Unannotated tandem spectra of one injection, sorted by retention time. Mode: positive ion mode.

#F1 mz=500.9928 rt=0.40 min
│ Ion m/z │ Intensity │
│ 104.995 │ 4.2 │
│ 186.997 │ 60.5 │
│ 254.978 │ 7.5 │
│ 268.998 │ 62.0 │
│ 336.996 │ 7.6 │
│ 418.993 │ 47.2 │
│ 433.000 │ 27.2 │
│ 500.996 │ 100.0 │

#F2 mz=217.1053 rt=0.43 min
│ Ion m/z │ Intensity │
│ 54.986 │ 2.1 │
│ 57.035 │ 2.2 │
│ 83.052 │ 2.6 │
│ 98.973 │ 5.0 │
│ 134.999 │ 19.9 │
│ 155.069 │ 1.8 │
│ 158.016 │ 1.8 │
│ 217.105 │ 100.0 │

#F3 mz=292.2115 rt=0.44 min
│ Ion m/z │ Intensity │
│ 58.069 │ 10.1 │
│ 59.055 │ 2.8 │
│ 67.055 │ 8.2 │
│ 91.058 │ 3.5 │
│ 95.088 │ 10.4 │
│ 100.116 │ 16.5 │
│ 104.990 │ 2.8 │
│ 113.061 │ 4.8 │
│ 118.083 │ 9.5 │
│ 118.092 │ 2.0 │
│ 131.073 │ 3.1 │
│ 155.108 │ 10.2 │
│ 167.122 │ 5.9 │
│ 215.130 │ 30.2 │
│ 239.147 │ 2.1 │
│ 257.119 │ 10.2 │
│ 257.174 │ 2.9 │
│ 275.223 │ 3.0 │
│ 292.213 │ 100.0 │

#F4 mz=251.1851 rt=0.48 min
│ Ion m/z │ Intensity │
│ 59.058 │ 11.4 │
│ 117.093 │ 21.5 │
│ 121.024 │ 5.5 │
│ 123.079 │ 16.5 │
│ 130.978 │ 8.5 │
│ 149.023 │ 100.0 │
│ 167.139 │ 19.3 │
│ 173.969 │ 13.1 │
│ 191.024 │ 34.3 │
│ 205.127 │ 14.2 │
│ 209.180 │ 53.8 │
│ 251.183 │ 15.7 │

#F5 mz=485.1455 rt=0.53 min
│ Ion m/z │ Intensity │
│ 97.078 │ 1.6 │
│ 99.091 │ 6.2 │
│ 124.991 │ 4.6 │
│ 185.009 │ 4.9 │
│ 245.041 │ 2.5 │
│ 263.055 │ 3.6 │
│ 305.068 │ 0.6 │
│ 320.846 │ 2.3 │
│ 362.932 │ 6.0 │
│ 365.090 │ 4.2 │
│ 425.121 │ 15.7 │
│ 425.144 │ 13.2 │
│ 485.147 │ 100.0 │

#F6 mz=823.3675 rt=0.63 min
│ Ion m/z │ Intensity │
│ 409.161 │ 27.6 │
│ 437.193 │ 100.0 │
│ 823.363 │ 26.2 │

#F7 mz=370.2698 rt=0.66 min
│ Ion m/z │ Intensity │
│ 70.064 │ 3.4 │
│ 81.069 │ 6.1 │
│ 88.114 │ 69.4 │
│ 98.985 │ 2.7 │
│ 100.112 │ 4.1 │
│ 105.068 │ 2.8 │
│ 139.087 │ 4.8 │
│ 167.084 │ 5.2 │
│ 185.132 │ 3.7 │
│ 206.968 │ 3.9 │
│ 227.127 │ 5.1 │
│ 241.105 │ 6.3 │
│ 241.153 │ 5.2 │
│ 249.877 │ 6.4 │
│ 283.168 │ 6.8 │
│ 286.997 │ 9.1 │
│ 309.894 │ 19.0 │
│ 325.281 │ 6.1 │
│ 328.191 │ 12.2 │
│ 335.253 │ 4.9 │
│ 353.241 │ 2.5 │
│ 370.270 │ 100.0 │

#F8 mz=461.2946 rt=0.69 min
│ Ion m/z │ Intensity │
│ 107.086 │ 1.8 │
│ 119.086 │ 45.2 │
│ 120.089 │ 23.0 │
│ 129.054 │ 1.3 │
│ 133.064 │ 1.0 │
│ 135.080 │ 13.0 │
│ 136.084 │ 6.9 │
│ 147.066 │ 1.3 │
│ 281.138 │ 5.5 │
│ 282.142 │ 7.0 │
│ 295.117 │ 1.0 │
│ 296.123 │ 1.5 │
│ 398.207 │ 2.2 │
│ 415.212 │ 9.7 │
│ 416.215 │ 100.0 │

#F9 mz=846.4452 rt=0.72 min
│ Ion m/z │ Intensity │
│ 119.086 │ 10.9 │
│ 135.080 │ 2.7 │
│ 281.138 │ 5.3 │
│ 295.118 │ 1.8 │
│ 397.207 │ 1.6 │
│ 415.213 │ 100.0 │
│ 432.238 │ 33.0 │
│ 846.443 │ 31.5 │

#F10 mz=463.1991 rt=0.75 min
│ Ion m/z │ Intensity │
│ 59.065 │ 25.9 │
│ 120.094 │ 6.0 │
│ 135.082 │ 0.8 │
│ 296.880 │ 1.2 │
│ 298.957 │ 2.4 │
│ 325.864 │ 2.5 │
│ 340.886 │ 3.8 │
│ 366.873 │ 2.6 │
│ 418.224 │ 2.8 │
│ 418.237 │ 11.3 │
│ 445.204 │ 2.9 │
│ 446.123 │ 4.4 │
│ 463.198 │ 100.0 │

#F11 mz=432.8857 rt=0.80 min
│ Ion m/z │ Intensity │
│ 98.985 │ 33.8 │
│ 105.069 │ 3.1 │
│ 107.084 │ 4.5 │
│ 119.086 │ 50.3 │
│ 120.088 │ 8.5 │
│ 121.063 │ 3.0 │
│ 129.053 │ 3.1 │
│ 135.082 │ 22.0 │
│ 136.084 │ 2.5 │
│ 208.954 │ 12.5 │
│ 210.951 │ 19.7 │
│ 212.944 │ 3.2 │
│ 281.134 │ 11.5 │
│ 282.137 │ 3.9 │
│ 318.920 │ 3.2 │
│ 320.920 │ 32.1 │
│ 322.917 │ 15.6 │
│ 387.184 │ 10.7 │
│ 388.175 │ 2.8 │
│ 415.211 │ 89.1 │
│ 416.215 │ 80.0 │
│ 432.887 │ 100.0 │

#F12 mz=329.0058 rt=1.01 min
│ Ion m/z │ Intensity │
│ 98.984 │ 100.0 │
│ 174.993 │ 40.9 │
│ 176.987 │ 20.6 │
│ 250.993 │ 25.9 │
│ 251.008 │ 4.8 │
│ 252.995 │ 28.7 │
│ 253.020 │ 1.5 │
│ 310.852 │ 1.6 │
│ 329.005 │ 99.4 │

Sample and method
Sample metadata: run type: standard; material: lipid standards; method: reversed-phase LC-MS, positive mode, QTOF
Study: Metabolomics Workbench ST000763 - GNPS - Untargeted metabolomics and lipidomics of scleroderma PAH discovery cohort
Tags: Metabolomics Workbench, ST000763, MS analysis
